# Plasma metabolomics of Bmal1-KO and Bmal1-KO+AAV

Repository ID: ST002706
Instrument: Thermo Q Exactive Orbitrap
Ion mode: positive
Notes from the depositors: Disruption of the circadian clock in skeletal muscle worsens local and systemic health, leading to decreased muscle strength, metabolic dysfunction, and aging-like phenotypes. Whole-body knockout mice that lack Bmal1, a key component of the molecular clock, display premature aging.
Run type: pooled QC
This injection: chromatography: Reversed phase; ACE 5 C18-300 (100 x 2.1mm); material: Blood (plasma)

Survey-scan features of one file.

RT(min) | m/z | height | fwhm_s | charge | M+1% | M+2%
2.50 | 111.518 | 7.3e4 | 5 | - | - | -
2.50 | 185.022 | 5.4e4 | 5 | - | - | -
2.50 | 226.000 | 4.7e4 | 5 | - | - | -
2.50 | 144.110 | 3.3e4 | 1 | - | - | -
2.50 | 75.027 | 8.0e4 | 18 | - | - | -
2.50 | 157.045 | 6.0e4 | 10 | - | - | -
2.50 | 209.153 | 4.7e4 | 231 | - | - | -
2.50 | 169.158 | 4.3e4 | 226 | - | - | -
2.50 | 101.024 | 6.3e4 | 6 | - | - | -
2.50 | 220.976 | 5.4e4 | 7 | - | - | -
2.50 | 112.516 | 3.7e4 | 3 | - | - | -
2.50 | 217.987 | 3.6e4 | 4 | - | - | -
2.51 | 105.008 | 2.7e5 | 3 | - | - | -
2.51 | 108.017 | 1.3e5 | 7 | - | - | -
2.51 | 85.085 | 7.2e4 | 241 | - | - | -
2.51 | 197.117 | 3.5e4 | 7 | - | - | -
2.51 | 91.039 | 3.4e4 | 2 | - | - | -
2.51 | 119.525 | 1.8e5 | 6 | - | - | -
2.51 | 93.037 | 7.3e4 | 5 | - | - | -
2.51 | 193.034 | 3.4e4 | 3 | - | - | -
2.52 | 175.023 | 9.2e4 | 15 | - | - | -
2.52 | 291.950 | 3.7e4 | 11 | - | - | -
2.52 | 327.007 | 6.2e4 | 319 | - | - | -
2.52 | 143.070 | 5.9e4 | 318 | - | - | -
2.53 | 129.018 | 2.6e5 | 20 | - | - | -
2.53 | 242.993 | 4.2e4 | 8 | - | - | -
2.53 | 94.065 | 4.1e4 | 9 | - | - | -
2.53 | 139.002 | 6.0e4 | 12 | - | - | -
2.53 | 215.200 | 3.8e4 | 213 | - | - | -
2.53 | 158.040 | 7.5e4 | 10 | - | - | -
2.53 | 160.972 | 3.5e4 | 8 | - | - | -
2.55 | 157.013 | 4.5e4 | 10 | - | - | -
2.57 | 104.071 | 3.8e4 | 11 | - | - | -
2.57 | 146.117 | 1.3e5 | 5 | - | - | -
2.57 | 193.158 | 3.6e4 | 13 | - | - | -
2.57 | 281.050 | 3.4e4 | 12 | - | - | -
2.58 | 157.083 | 3.0e5 | 6 | 1 | 7 | -
2.58 | 356.069 | 6.9e4 | 200 | - | - | -
2.61 | 131.106 | 1.1e5 | 199 | - | - | -
2.61 | 181.122 | 5.0e4 | 268 | - | - | -
2.62 | 105.009 | 7.7e4 | 6 | - | - | -
2.62 | 105.070 | 7.0e4 | 6 | - | - | -
2.62 | 213.221 | 3.8e4 | 219 | - | - | -
2.62 | 122.068 | 3.4e4 | 7 | - | - | -
2.62 | 151.075 | 6.9e4 | 274 | - | - | -
2.62 | 138.136 | 3.9e4 | 9 | - | - | -
2.63 | 114.971 | 8.7e4 | 202 | - | - | -
2.63 | 156.014 | 4.4e4 | 10 | - | - | -
2.63 | 91.028 | 8.0e4 | 10 | - | - | -
2.63 | 133.086 | 3.7e4 | 10 | - | - | -
2.64 | 149.096 | 8.4e4 | 274 | - | - | -
2.64 | 149.044 | 7.3e4 | 204 | - | - | -
2.64 | 167.143 | 5.1e4 | 231 | - | - | -
2.64 | 122.060 | 4.9e4 | 10 | - | - | -
2.64 | 446.119 | 4.5e4 | 214 | - | - | -
2.64 | 89.071 | 4.1e4 | 11 | - | - | -
2.64 | 195.137 | 3.5e4 | 230 | - | - | -
2.64 | 161.096 | 8.1e4 | 272 | - | - | -
2.64 | 186.128 | 6.8e4 | 4 | - | - | -
2.64 | 117.935 | 6.3e4 | 202 | - | - | -
2.64 | 436.341 | 6.2e4 | 11 | 1 | 42 | -
2.64 | 124.047 | 5.2e4 | 197 | - | - | -
2.64 | 223.132 | 4.1e4 | 9 | - | - | -
2.64 | 258.150 | 3.7e4 | 4 | - | - | -
2.64 | 107.041 | 3.7e4 | 4 | - | - | -
2.65 | 164.146 | 3.4e5 | 4 | 1 | 8 | -
2.65 | 85.102 | 7.0e4 | 218 | - | - | -
2.65 | 112.006 | 6.9e4 | 133 | - | - | -
2.65 | 78.997 | 6.4e4 | 195 | - | - | -
2.65 | 100.033 | 4.8e4 | 5 | - | - | -
2.65 | 133.065 | 4.5e4 | 317 | - | - | -
2.65 | 84.045 | 4.0e4 | 231 | - | - | -
2.65 | 149.952 | 3.8e4 | 10 | - | - | -
2.65 | 143.162 | 2.2e5 | 4 | - | - | -
2.65 | 142.962 | 6.4e4 | 14 | - | - | -
2.65 | 94.147 | 5.2e4 | 4 | - | - | -
2.65 | 185.189 | 5.1e4 | 224 | - | - | -
2.65 | 76.040 | 4.0e4 | 2 | - | - | -
2.66 | 71.086 | 5.1e4 | 33 | - | - | -
2.66 | 163.140 | 4.6e4 | 3 | - | - | -
2.66 | 167.033 | 3.7e4 | 203 | - | - | -
2.66 | 115.039 | 8.2e4 | 215 | - | - | -
2.66 | 144.168 | 3.4e5 | 4 | - | - | -
2.66 | 180.989 | 4.2e4 | 171 | - | - | -
2.66 | 201.184 | 3.9e4 | 12 | - | - | -
2.66 | 147.030 | 3.6e4 | 34 | - | - | -
2.67 | 257.146 | 3.6e5 | 7 | - | - | -
2.67 | 167.070 | 5.4e4 | 230 | - | - | -
2.67 | 139.146 | 4.3e4 | 3 | - | - | -
2.67 | 237.146 | 3.3e4 | 189 | - | - | -
2.67 | 86.993 | 1.2e5 | 197 | - | - | -
2.67 | 155.143 | 9.2e4 | 274 | - | - | -
2.67 | 185.982 | 8.1e4 | 165 | - | - | -
2.67 | 163.075 | 8.0e4 | 319 | - | - | -
2.67 | 178.990 | 4.5e4 | 72 | - | - | -
2.67 | 181.049 | 4.4e4 | 218 | - | - | -
2.67 | 205.195 | 4.3e4 | 202 | - | - | -
2.67 | 81.015 | 3.5e4 | 3 | - | - | -
2.67 | 147.080 | 3.4e4 | 12 | - | - | -
2.67 | 223.169 | 5.0e4 | 269 | - | - | -
2.67 | 141.055 | 5.0e4 | 206 | - | - | -
2.67 | 164.115 | 4.6e4 | 200 | - | - | -
2.68 | 139.128 | 2.2e5 | 4 | - | - | -
2.68 | 195.174 | 4.9e4 | 12 | - | - | -
2.68 | 222.156 | 4.6e4 | 230 | - | - | -
2.68 | 151.148 | 3.5e4 | 215 | - | - | -
2.68 | 182.962 | 5.9e4 | 105 | - | - | -
2.68 | 92.058 | 3.5e4 | 2 | - | - | -
2.68 | 140.961 | 7.1e4 | 203 | - | - | -
2.69 | 160.103 | 3.2e5 | 4 | - | - | -
2.69 | 90.110 | 2.6e5 | 4 | - | - | -
2.69 | 143.959 | 2.1e5 | 202 | 1 | 10 | 41
2.69 | 139.119 | 1.9e5 | 4 | - | - | -
2.69 | 144.956 | 1.2e5 | 115 | - | - | -
2.69 | 111.009 | 6.8e4 | 7 | - | - | -
2.69 | 133.100 | 6.6e4 | 5 | - | - | -
2.69 | 73.029 | 4.8e4 | 129 | - | - | -
2.69 | 124.040 | 3.3e4 | 89 | - | - | -
2.69 | 140.126 | 2.1e5 | 4 | - | - | -
2.69 | 136.115 | 1.6e5 | 4 | - | - | -
2.69 | 154.083 | 1.2e5 | 4 | - | - | -
2.69 | 182.085 | 5.4e4 | 4 | - | - | -
2.69 | 108.081 | 4.8e4 | 204 | - | - | -
2.69 | 100.932 | 3.9e4 | 110 | - | - | -
2.69 | 77.039 | 3.8e4 | 2 | - | - | -
2.70 | 139.963 | 1.4e5 | 205 | - | - | -
2.70 | 159.101 | 4.1e4 | 18 | - | - | -
2.70 | 329.004 | 5.6e4 | 321 | - | - | -
2.70 | 97.969 | 3.9e4 | 184 | - | - | -
2.71 | 134.987 | 1.3e5 | 196 | - | - | -
2.71 | 119.085 | 1.0e5 | 244 | - | - | -
2.71 | 183.137 | 4.5e4 | 221 | - | - | -
2.71 | 229.216 | 3.7e4 | 193 | - | - | -
2.71 | 106.992 | 1.9e5 | 197 | - | - | -
2.71 | 108.053 | 7.2e4 | 210 | - | - | -
2.71 | 105.070 | 6.9e4 | 199 | - | - | -
2.71 | 81.045 | 3.3e4 | 212 | - | - | -
2.71 | 143.143 | 1.0e5 | 218 | - | - | -
2.73 | 144.992 | 3.4e4 | 196 | - | - | -
2.73 | 156.966 | 1.3e5 | 271 | - | - | -
2.79 | 140.981 | 3.4e4 | 183 | - | - | -
2.82 | 141.978 | 3.5e4 | 200 | - | - | -
2.83 | 93.037 | 5.6e4 | 2 | - | - | -
2.84 | 101.096 | 9.2e4 | 234 | - | - | -
2.85 | 136.073 | 3.6e4 | 47 | - | - | -
2.87 | 137.987 | 4.2e4 | 212 | - | - | -
2.87 | 161.969 | 2.3e5 | 206 | - | - | -
2.87 | 162.967 | 1.1e5 | 202 | - | - | -
2.88 | 142.961 | 4.5e4 | 9 | - | - | -
2.90 | 393.082 | 4.2e4 | 196 | - | - | -
2.91 | 172.977 | 1.1e5 | 269 | - | - | -
2.92 | 79.520 | 5.9e4 | 234 | - | - | -
2.92 | 142.961 | 4.5e4 | 2 | - | - | -
2.92 | 167.055 | 5.5e4 | 232 | - | - | -
2.97 | 130.017 | 1.7e5 | 204 | - | - | -
3.03 | 279.147 | 1.2e5 | 5 | 1 | 13 | -
3.04 | 184.969 | 7.1e4 | 192 | - | - | -
3.10 | 155.974 | 4.4e4 | 193 | - | - | -
3.10 | 98.984 | 9.9e4 | 267 | - | - | -
3.11 | 140.995 | 6.5e4 | 203 | - | - | -
3.11 | 142.962 | 4.7e4 | 18 | - | - | -
3.11 | 114.055 | 4.2e4 | 204 | - | - | -
3.17 | 157.974 | 8.7e4 | 203 | - | - | -
3.18 | 158.972 | 4.8e4 | 25 | - | - | -
3.20 | 102.063 | 4.0e4 | 271 | - | - | -
3.21 | 200.972 | 1.8e5 | 200 | 1 | 13 | -
3.22 | 93.037 | 5.6e4 | 2 | - | - | -
3.24 | 142.961 | 4.1e4 | 3 | - | - | -
3.30 | 78.055 | 1.5e5 | 5 | - | - | -
3.30 | 240.105 | 6.7e4 | 4 | - | - | -
3.37 | 142.961 | 4.5e4 | 10 | - | - | -
3.41 | 88.525 | 5.8e4 | 206 | - | - | -
3.41 | 126.998 | 4.8e4 | 186 | - | - | -
3.44 | 93.037 | 6.0e4 | 6 | - | - | -
3.44 | 142.961 | 4.0e4 | 3 | - | - | -
3.50 | 90.020 | 3.9e4 | 71 | - | - | -
3.51 | 142.962 | 4.6e4 | 5 | - | - | -
3.53 | 170.973 | 3.5e4 | 191 | - | - | -
3.54 | 193.989 | 3.5e4 | 270 | - | - | -
3.58 | 189.127 | 3.8e4 | 230 | - | - | -
3.58 | 119.049 | 1.0e5 | 5 | - | - | -
3.58 | 272.053 | 4.1e4 | 5 | - | - | -
3.58 | 191.104 | 3.9e4 | 189 | - | - | -
3.59 | 153.064 | 1.5e5 | 5 | - | - | -
3.59 | 113.069 | 5.6e4 | 5 | - | - | -
3.59 | 232.064 | 5.0e4 | 5 | - | - | -
3.59 | 226.057 | 4.7e4 | 3 | - | - | -
3.59 | 110.105 | 3.4e4 | 216 | - | - | -
3.59 | 129.064 | 3.6e5 | 5 | - | - | -
3.59 | 125.069 | 1.9e5 | 5 | - | - | -
3.59 | 147.044 | 8.6e4 | 5 | - | - | -
3.59 | 170.071 | 5.5e4 | 5 | - | - | -
3.60 | 187.098 | 3.6e5 | 5 | - | - | -
3.60 | 204.063 | 2.4e5 | 4 | 1 | 11 | -
3.60 | 172.078 | 1.1e5 | 5 | - | - | -
3.60 | 167.977 | 4.0e4 | 228 | - | - | -
3.60 | 257.146 | 3.3e5 | 6 | 1 | 10 | -
3.60 | 184.985 | 2.5e5 | 232 | - | - | -
3.60 | 184.086 | 7.3e4 | 5 | - | - | -
3.60 | 142.962 | 5.0e4 | 13 | - | - | -
3.60 | 158.972 | 4.6e4 | 26 | - | - | -
3.60 | 211.169 | 4.1e4 | 232 | - | - | -
3.62 | 186.980 | 1.0e5 | 222 | - | - | -
3.69 | 125.960 | 5.9e4 | 149 | - | - | -
3.69 | 93.037 | 5.7e4 | 4 | - | - | -
3.75 | 142.962 | 4.7e4 | 35 | - | - | -
3.77 | 82.538 | 7.8e4 | 53 | - | - | -
3.77 | 93.037 | 6.5e4 | 5 | - | - | -
3.77 | 102.034 | 6.1e4 | 3 | - | - | -
3.79 | 158.972 | 5.1e4 | 34 | - | - | -
3.86 | 274.121 | 4.1e4 | 8 | - | - | -
3.87 | 93.037 | 5.7e4 | 5 | - | - | -
4.02 | 157.158 | 8.1e4 | 213 | - | - | -
4.03 | 224.110 | 9.6e4 | 5 | - | - | -
4.04 | 146.029 | 1.0e5 | 185 | - | - | -
4.04 | 139.982 | 3.5e5 | 224 | - | - | -
4.09 | 121.028 | 5.7e4 | 232 | - | - | -
4.10 | 130.033 | 3.6e4 | 6 | - | - | -
4.11 | 166.047 | 3.4e5 | 5 | - | - | -
4.12 | 98.060 | 3.3e4 | 6 | - | - | -
4.16 | 240.105 | 4.8e4 | 5 | - | - | -
4.20 | 157.046 | 6.5e4 | 207 | - | - | -
4.24 | 93.037 | 5.5e4 | 4 | - | - | -
4.26 | 174.984 | 9.5e4 | 195 | - | - | -
4.32 | 148.039 | 9.5e4 | 211 | - | - | -
4.32 | 93.070 | 6.9e4 | 247 | - | - | -
4.32 | 285.278 | 5.2e4 | 2 | - | - | -
4.32 | 106.004 | 3.6e4 | 182 | - | - | -
4.39 | 163.965 | 9.2e4 | 203 | - | - | -
4.39 | 93.037 | 6.2e4 | 4 | - | - | -
4.40 | 234.951 | 3.4e4 | 132 | - | - | -
4.45 | 93.037 | 6.0e4 | 6 | - | - | -
4.47 | 153.955 | 1.5e5 | 174 | - | - | -
4.47 | 194.084 | 4.4e4 | 6 | - | - | -
4.48 | 216.066 | 1.9e5 | 6 | - | - | -
4.49 | 257.247 | 3.4e4 | 186 | - | - | -
4.54 | 160.972 | 4.5e4 | 192 | - | - | -
4.55 | 107.951 | 9.2e4 | 201 | - | - | -
4.55 | 142.962 | 4.3e4 | 18 | - | - | -
4.59 | 93.037 | 5.5e4 | 3 | - | - | -
4.60 | 158.972 | 4.9e4 | 43 | - | - | -
4.61 | 196.154 | 5.2e4 | 7 | - | - | -
4.63 | 173.078 | 1.8e5 | 7 | - | - | -
4.64 | 171.174 | 6.7e4 | 254 | - | - | -
4.68 | 129.052 | 1.7e5 | 217 | - | - | -
4.77 | 143.996 | 3.7e5 | 228 | - | - | -
4.81 | 93.037 | 5.7e4 | 5 | - | - | -
4.85 | 142.962 | 4.2e4 | 32 | - | - | -
4.90 | 158.040 | 7.2e4 | 208 | - | - | -
4.93 | 116.966 | 1.3e5 | 194 | - | - | -
4.93 | 97.008 | 2.2e5 | 195 | - | - | -
4.99 | 158.972 | 4.5e4 | 6 | - | - | -
5.06 | 123.014 | 5.6e4 | 127 | - | - | -
5.08 | 83.022 | 2.6e5 | 192 | - | - | -
5.08 | 138.986 | 3.7e4 | 193 | - | - | -
5.12 | 236.938 | 6.3e4 | 219 | - | - | -
5.16 | 99.004 | 7.0e4 | 197 | - | - | -
5.18 | 93.037 | 6.1e4 | 15 | - | - | -
5.22 | 216.066 | 5.4e4 | 7 | - | - | -
5.22 | 142.962 | 4.0e4 | 45 | - | - | -
5.22 | 136.073 | 3.6e4 | 127 | - | - | -
5.32 | 102.970 | 2.6e5 | 192 | - | - | -
5.32 | 120.981 | 9.1e4 | 173 | - | - | -
5.32 | 353.124 | 2.8e5 | 8 | 1 | 15 | -
5.33 | 227.113 | 9.2e4 | 8 | - | - | -
5.36 | 84.960 | 3.7e5 | 196 | - | - | -
5.37 | 105.003 | 2.7e5 | 190 | - | - | -
5.37 | 135.945 | 3.1e5 | 197 | - | - | -
5.37 | 125.002 | 2.3e5 | 197 | - | - | -
5.37 | 152.997 | 1.1e5 | 189 | - | - | -
5.37 | 132.998 | 9.2e4 | 189 | - | - | -
5.37 | 118.942 | 7.7e4 | 194 | - | - | -
5.37 | 181.950 | 5.1e4 | 177 | - | - | -
5.37 | 136.953 | 4.0e4 | 19 | - | - | -
5.42 | 163.940 | 1.1e5 | 197 | - | - | -
5.42 | 213.922 | 5.5e4 | 185 | - | - | -
5.42 | 231.933 | 4.1e4 | 129 | - | - | -
5.43 | 204.966 | 3.4e4 | 195 | - | - | -
5.44 | 128.951 | 3.7e5 | 237 | - | - | -
5.48 | 93.037 | 5.9e4 | 9 | - | - | -
5.56 | 138.136 | 3.9e4 | 186 | - | - | -
5.56 | 158.972 | 4.8e4 | 34 | - | - | -
5.60 | 93.037 | 5.4e4 | 4 | - | - | -
5.62 | 146.961 | 1.0e5 | 208 | - | - | -
5.62 | 236.094 | 3.3e4 | 7 | - | - | -
5.64 | 258.076 | 3.3e4 | 7 | - | - | -
5.65 | 139.038 | 1.1e5 | 275 | - | - | -
5.71 | 158.972 | 4.6e4 | 6 | - | - | -
5.71 | 186.956 | 3.3e5 | 267 | - | - | -
5.73 | 254.948 | 3.4e4 | 192 | - | - | -
5.74 | 252.089 | 9.4e4 | 6 | - | - | -
5.75 | 226.953 | 4.3e4 | 216 | - | - | -
5.77 | 126.027 | 3.4e4 | 116 | - | - | -
5.86 | 223.988 | 8.0e4 | 273 | - | - | -
5.88 | 222.112 | 5.0e4 | 11 | - | - | -
5.90 | 90.055 | 7.0e4 | 40 | - | - | -
5.91 | 150.014 | 1.0e5 | 86 | - | - | -
5.92 | 146.981 | 4.7e4 | 218 | - | - | -
5.92 | 153.032 | 4.0e4 | 76 | - | - | -
5.92 | 159.963 | 3.5e4 | 5 | - | - | -
5.94 | 122.019 | 1.4e5 | 269 | - | - | -
5.95 | 148.018 | 2.1e5 | 258 | - | - | -
5.95 | 88.040 | 4.9e4 | 52 | - | - | -
5.95 | 152.036 | 3.4e4 | 37 | - | - | -
5.95 | 116.107 | 8.2e4 | 11 | - | - | -
6.00 | 174.112 | 5.3e4 | 12 | - | - | -
6.05 | 172.956 | 3.4e4 | 60 | - | - | -
6.06 | 202.180 | 1.2e5 | 3 | - | - | -
6.08 | 176.013 | 1.1e5 | 81 | - | - | -
6.10 | 252.089 | 4.2e4 | 3 | - | - | -
6.10 | 240.122 | 3.7e4 | 19 | - | - | -
6.12 | 102.536 | 6.7e4 | 1 | - | - | -
6.12 | 94.546 | 5.1e4 | 1 | - | - | -
6.13 | 170.117 | 5.7e4 | 13 | - | - | -
6.16 | 302.113 | 2.1e5 | 2 | 1 | 13 | -
6.16 | 318.087 | 3.7e4 | 2 | - | - | -
6.16 | 280.131 | 7.6e4 | 2 | - | - | -
6.18 | 241.129 | 3.7e5 | 2 | 1 | 11 | -
6.18 | 484.219 | 7.4e4 | 2 | 1 | 27 | -
6.18 | 383.114 | 7.4e4 | 2 | - | - | -
6.18 | 173.083 | 5.9e4 | 1 | - | - | -
6.18 | 367.140 | 3.9e5 | 2 | 1 | 19 | 5
6.18 | 345.158 | 7.3e4 | 2 | - | - | -
6.20 | 131.974 | 8.2e4 | 99 | - | - | -
6.22 | 81.521 | 1.7e5 | 30 | - | - | -
6.25 | 163.126 | 3.4e4 | 3 | - | - | -
6.27 | 101.071 | 1.0e5 | 72 | - | - | -
6.29 | 100.025 | 6.8e4 | 73 | - | - | -
6.31 | 83.038 | 1.1e5 | 30 | - | - | -
6.33 | 257.146 | 2.7e5 | 4 | 1 | 12 | -
6.33 | 115.964 | 6.4e4 | 63 | - | - | -
6.33 | 71.030 | 3.9e4 | 30 | - | - | -
6.33 | 113.964 | 3.3e5 | 116 | - | - | -
6.33 | 162.998 | 2.0e5 | 71 | - | - | -
6.33 | 183.174 | 3.8e4 | 245 | - | - | -
6.33 | 141.063 | 3.3e4 | 20 | - | - | -
6.34 | 151.096 | 6.1e4 | 27 | - | - | -
6.34 | 91.543 | 5.2e4 | 4 | - | - | -
6.34 | 126.972 | 3.4e4 | 81 | - | - | -
6.34 | 196.154 | 5.7e4 | 18 | - | - | -
6.34 | 70.013 | 2.1e5 | 75 | - | - | -
6.34 | 91.028 | 1.3e5 | 35 | - | - | -
6.34 | 128.071 | 3.6e4 | 252 | - | - | -
6.34 | 156.138 | 3.4e4 | 3 | - | - | -
6.35 | 137.069 | 3.7e5 | 3 | - | - | -
6.35 | 188.068 | 2.3e5 | 2 | 1 | 13 | -
6.35 | 103.054 | 1.4e5 | 3 | - | - | -
6.35 | 113.069 | 1.3e5 | 3 | - | - | -
6.35 | 167.083 | 1.1e5 | 2 | - | - | -
6.35 | 97.074 | 7.6e4 | 3 | - | - | -
6.35 | 127.098 | 6.0e4 | 2 | - | - | -
6.35 | 256.058 | 5.8e4 | 3 | - | - | -
6.35 | 436.341 | 5.8e4 | 92 | - | - | -
6.35 | 77.039 | 5.7e4 | 3 | - | - | -
6.35 | 154.076 | 5.1e4 | 2 | - | - | -
6.35 | 217.158 | 5.0e4 | 318 | - | - | -
6.35 | 210.062 | 4.7e4 | 2 | - | - | -
6.35 | 76.040 | 4.2e4 | 278 | - | - | -
6.35 | 110.082 | 3.8e4 | 2 | - | - | -
6.35 | 154.130 | 3.8e4 | 271 | - | - | -
6.35 | 208.943 | 3.5e4 | 6 | - | - | -
6.35 | 131.049 | 2.2e5 | 3 | - | - | -
6.35 | 102.128 | 2.0e5 | 9 | - | - | -
6.35 | 173.103 | 1.8e5 | 3 | - | - | -
6.35 | 216.070 | 1.4e5 | 3 | - | - | -
6.35 | 170.100 | 1.3e5 | 2 | - | - | -
6.35 | 262.164 | 7.1e4 | 270 | - | - | -
6.35 | 210.050 | 5.4e4 | 3 | - | - | -
6.35 | 154.095 | 4.4e4 | 3 | - | - | -
6.35 | 101.528 | 4.1e4 | 63 | - | - | -
6.35 | 196.106 | 3.8e4 | 3 | - | - | -
6.35 | 83.536 | 2.3e5 | 116 | - | - | -
6.36 | 174.110 | 3.1e5 | 3 | - | - | -
6.36 | 87.004 | 6.9e4 | 73 | - | - | -
6.36 | 132.003 | 6.3e4 | 42 | - | - | -
6.36 | 140.951 | 5.3e4 | 76 | - | - | -
6.37 | 255.071 | 1.4e5 | 2 | - | - | -
6.37 | 128.971 | 4.2e4 | 55 | - | - | -
6.37 | 133.032 | 2.1e5 | 2 | - | - | -
6.37 | 73.029 | 5.7e4 | 3 | - | - | -
6.37 | 157.037 | 4.2e4 | 17 | - | - | -
6.38 | 182.117 | 7.0e4 | 14 | - | - | -
6.38 | 167.070 | 3.9e4 | 40 | - | - | -
6.39 | 198.000 | 7.8e4 | 71 | - | - | -
6.43 | 83.038 | 1.3e5 | 86 | - | - | -
6.44 | 168.102 | 4.0e4 | 8 | - | - | -
6.46 | 207.984 | 3.3e4 | 39 | - | - | -
6.49 | 125.071 | 3.5e4 | 51 | - | - | -
6.50 | 246.055 | 9.1e4 | 2 | - | - | -
6.50 | 180.138 | 5.1e4 | 10 | - | - | -
6.52 | 122.547 | 2.0e5 | 2 | - | - | -
6.55 | 205.029 | 2.5e5 | 3 | 1 | 6 | 10
6.55 | 306.134 | 3.4e4 | 3 | - | - | -
6.56 | 212.110 | 1.9e5 | 3 | 1 | 14 | -
6.56 | 100.112 | 5.6e4 | 101 | - | - | -
6.57 | 210.098 | 8.8e4 | 3 | 1 | 21 | -
6.57 | 122.547 | 2.5e5 | 3 | - | - | -
6.64 | 166.122 | 1.2e5 | 15 | 1 | 11 | -
6.65 | 135.044 | 3.8e4 | 40 | - | - | -
6.70 | 220.100 | 2.1e5 | 2 | 1 | 9 | -
